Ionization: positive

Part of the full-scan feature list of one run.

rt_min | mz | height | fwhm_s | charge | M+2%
14.06 | 245.219 | 3.7e1 | 4 | - | -
14.07 | 355.266 | 5.9e1 | 3 | - | -
14.07 | 142.993 | 1.9e1 | 4 | - | -
14.08 | 141.000 | 3.0e1 | 9 | - | -
14.10 | 443.312 | 1.5e1 | 6 | - | -
14.11 | 112.520 | 3.6e1 | 27 | - | -
14.12 | 243.874 | 4.5e1 | 3 | 1 | -
14.12 | 101.076 | 2.0e1 | 12 | - | -
14.12 | 567.308 | 1.9e1 | 3 | - | -
14.13 | 339.133 | 2.7e1 | 5 | - | -
14.13 | 123.117 | 2.5e1 | 5 | - | -
14.14 | 374.280 | 6.4e1 | 6 | - | -
14.14 | 333.136 | 6.0e1 | 6 | - | -
14.14 | 616.360 | 4.6e1 | 6 | - | -
14.14 | 110.021 | 1.9e1 | 10 | - | -
14.15 | 374.288 | 6.1e1 | 4 | - | -
14.15 | 243.204 | 2.8e1 | 5 | - | -
14.15 | 109.107 | 1.9e1 | 5 | - | -
14.16 | 336.142 | 8.5e1 | 5 | - | -
14.16 | 182.961 | 3.2e1 | 8 | - | -
14.16 | 115.971 | 3.2e1 | 29 | - | -
14.16 | 195.132 | 2.2e1 | 4 | - | -
14.16 | 599.370 | 5.8e1 | 6 | - | -
14.16 | 417.217 | 4.3e1 | 7 | - | -
14.16 | 717.238 | 1.5e1 | 4 | - | -
14.19 | 1046.517 | 4.5e1 | 4 | - | -
14.19 | 1048.504 | 2.5e1 | 5 | - | -
14.20 | 831.231 | 2.8e1 | 4 | - | -
14.20 | 269.073 | 2.1e1 | 4 | - | -
14.21 | 667.327 | 5.8e1 | 4 | - | -
14.21 | 708.339 | 3.0e1 | 4 | - | -
14.21 | 489.331 | 2.2e1 | 5 | - | -
14.21 | 808.328 | 1.8e1 | 4 | - | -
14.21 | 386.665 | 1.8e1 | 5 | - | -
14.21 | 627.300 | 5.3e1 | 4 | - | -
14.21 | 618.376 | 4.8e1 | 7 | - | -
14.21 | 273.072 | 4.0e1 | 5 | - | -
14.21 | 487.310 | 3.2e1 | 6 | - | -
14.21 | 1096.052 | 2.9e1 | 5 | - | -
14.21 | 870.237 | 1.7e1 | 6 | - | -
